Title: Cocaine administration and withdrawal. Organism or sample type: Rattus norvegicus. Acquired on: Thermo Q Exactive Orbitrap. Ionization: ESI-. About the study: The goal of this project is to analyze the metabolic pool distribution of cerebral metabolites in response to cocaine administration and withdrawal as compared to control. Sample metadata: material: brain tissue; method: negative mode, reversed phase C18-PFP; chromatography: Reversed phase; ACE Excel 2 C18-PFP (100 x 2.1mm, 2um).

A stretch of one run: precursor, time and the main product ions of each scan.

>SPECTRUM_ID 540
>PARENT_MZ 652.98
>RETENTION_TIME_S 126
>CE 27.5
moz:236.03, relInt:22; moz:278.19, relInt:9; moz:326.00, relInt:100

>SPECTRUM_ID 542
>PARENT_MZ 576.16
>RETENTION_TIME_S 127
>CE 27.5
moz:414.13, relInt:18; moz:559.14, relInt:100; moz:560.28, relInt:4

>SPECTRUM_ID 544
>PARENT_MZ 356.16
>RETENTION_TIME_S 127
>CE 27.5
moz:194.20, relInt:100

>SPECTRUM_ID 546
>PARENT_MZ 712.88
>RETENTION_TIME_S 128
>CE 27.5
moz:356.09, relInt:100

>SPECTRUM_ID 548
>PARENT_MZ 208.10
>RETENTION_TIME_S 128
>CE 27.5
moz:119.03, relInt:5; moz:120.03, relInt:20; moz:121.16, relInt:10; moz:145.01, relInt:4
moz:146.11, relInt:8; moz:163.21, relInt:6; moz:164.10, relInt:100; moz:189.01, relInt:4
moz:190.02, relInt:7

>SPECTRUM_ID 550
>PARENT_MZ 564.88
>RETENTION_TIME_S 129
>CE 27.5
moz:193.95, relInt:5; moz:356.07, relInt:100

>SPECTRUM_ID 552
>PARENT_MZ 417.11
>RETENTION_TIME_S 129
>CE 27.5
moz:207.11, relInt:19; moz:208.07, relInt:100; moz:292.13, relInt:7; moz:336.07, relInt:4

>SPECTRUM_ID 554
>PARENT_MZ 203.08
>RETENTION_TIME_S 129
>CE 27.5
moz:116.00, relInt:28; moz:141.99, relInt:12; moz:158.03, relInt:21; moz:159.02, relInt:100
moz:160.10, relInt:3; moz:173.02, relInt:3; moz:185.92, relInt:35

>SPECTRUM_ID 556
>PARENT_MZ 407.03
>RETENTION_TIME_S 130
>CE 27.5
moz:203.09, relInt:100

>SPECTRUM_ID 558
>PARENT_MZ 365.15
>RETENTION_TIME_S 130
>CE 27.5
moz:203.09, relInt:19; moz:275.01, relInt:100; moz:287.04, relInt:3; moz:305.03, relInt:9
moz:317.08, relInt:31; moz:347.15, relInt:4

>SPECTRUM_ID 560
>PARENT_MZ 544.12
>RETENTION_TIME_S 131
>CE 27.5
moz:203.04, relInt:100

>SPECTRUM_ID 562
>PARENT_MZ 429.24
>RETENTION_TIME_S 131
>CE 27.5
moz:203.01, relInt:24; moz:204.03, relInt:3; moz:225.01, relInt:100; moz:226.03, relInt:10
moz:265.06, relInt:6; moz:266.10, relInt:12; moz:267.17, relInt:5; moz:298.03, relInt:5
moz:339.13, relInt:16; moz:369.21, relInt:4

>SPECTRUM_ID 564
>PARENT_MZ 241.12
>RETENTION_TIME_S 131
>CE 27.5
moz:197.10, relInt:100; moz:198.10, relInt:11

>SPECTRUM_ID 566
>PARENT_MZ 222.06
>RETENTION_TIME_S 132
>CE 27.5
moz:177.98, relInt:100

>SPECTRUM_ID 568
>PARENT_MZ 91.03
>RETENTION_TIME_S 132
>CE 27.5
moz:58.95, relInt:5; moz:70.91, relInt:9; moz:88.97, relInt:5; moz:91.07, relInt:100

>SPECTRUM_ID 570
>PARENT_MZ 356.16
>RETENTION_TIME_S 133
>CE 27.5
moz:194.01, relInt:100

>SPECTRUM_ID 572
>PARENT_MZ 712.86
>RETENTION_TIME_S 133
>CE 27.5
moz:354.81, relInt:8; moz:356.18, relInt:100; moz:549.45, relInt:3; moz:592.21, relInt:4
moz:623.02, relInt:3; moz:667.99, relInt:6; moz:693.89, relInt:6; moz:695.16, relInt:5

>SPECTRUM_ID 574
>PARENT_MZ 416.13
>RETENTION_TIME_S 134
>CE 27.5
moz:373.27, relInt:8; moz:399.06, relInt:100

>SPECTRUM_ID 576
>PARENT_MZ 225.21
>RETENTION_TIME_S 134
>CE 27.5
moz:80.95, relInt:14; moz:82.92, relInt:100; moz:83.72, relInt:6; moz:125.11, relInt:16
moz:129.94, relInt:7; moz:143.04, relInt:25; moz:180.25, relInt:5; moz:181.18, relInt:4
moz:207.16, relInt:64; moz:208.12, relInt:10

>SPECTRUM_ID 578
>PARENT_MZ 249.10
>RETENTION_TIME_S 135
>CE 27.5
moz:112.96, relInt:4; moz:130.92, relInt:100; moz:173.95, relInt:8; moz:205.04, relInt:3

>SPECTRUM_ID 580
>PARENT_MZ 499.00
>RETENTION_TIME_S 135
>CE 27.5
moz:248.98, relInt:100

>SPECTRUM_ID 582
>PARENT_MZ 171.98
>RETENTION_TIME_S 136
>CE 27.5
moz:130.01, relInt:100; moz:172.10, relInt:5

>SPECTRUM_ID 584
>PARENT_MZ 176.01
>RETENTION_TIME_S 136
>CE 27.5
moz:88.09, relInt:1; moz:120.00, relInt:2; moz:130.99, relInt:1; moz:132.26, relInt:1
moz:133.04, relInt:1; moz:147.39, relInt:1; moz:148.09, relInt:6; moz:148.93, relInt:1
moz:157.06, relInt:2; moz:175.91, relInt:100

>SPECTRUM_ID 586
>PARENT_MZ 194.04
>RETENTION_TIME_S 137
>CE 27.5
moz:122.08, relInt:7; moz:123.01, relInt:94; moz:134.94, relInt:20; moz:194.07, relInt:100

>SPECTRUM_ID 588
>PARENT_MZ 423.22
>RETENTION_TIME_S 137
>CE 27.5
moz:217.08, relInt:100; moz:218.15, relInt:14; moz:261.07, relInt:8; moz:379.11, relInt:34
moz:380.16, relInt:7

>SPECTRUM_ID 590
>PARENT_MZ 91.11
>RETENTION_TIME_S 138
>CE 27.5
moz:59.04, relInt:7; moz:70.94, relInt:8; moz:88.89, relInt:4; moz:91.03, relInt:100

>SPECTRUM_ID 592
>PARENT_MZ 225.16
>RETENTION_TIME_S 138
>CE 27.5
moz:81.05, relInt:15; moz:83.01, relInt:100; moz:125.14, relInt:6; moz:130.01, relInt:3
moz:143.03, relInt:24; moz:181.04, relInt:5; moz:192.10, relInt:6; moz:207.15, relInt:63
moz:208.07, relInt:8; moz:208.98, relInt:14

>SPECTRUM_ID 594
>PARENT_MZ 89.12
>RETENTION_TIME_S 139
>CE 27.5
moz:87.93, relInt:8; moz:88.94, relInt:100

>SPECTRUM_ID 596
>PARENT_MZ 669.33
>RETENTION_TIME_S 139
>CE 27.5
moz:518.13, relInt:100; moz:573.96, relInt:82; moz:588.05, relInt:46; moz:607.27, relInt:44
moz:624.41, relInt:87; moz:625.26, relInt:80; moz:626.26, relInt:72; moz:651.61, relInt:66
moz:652.43, relInt:48; moz:659.16, relInt:61

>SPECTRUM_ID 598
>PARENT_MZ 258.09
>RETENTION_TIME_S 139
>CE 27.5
moz:73.98, relInt:3; moz:169.99, relInt:3; moz:178.01, relInt:4; moz:199.00, relInt:100
moz:240.05, relInt:8
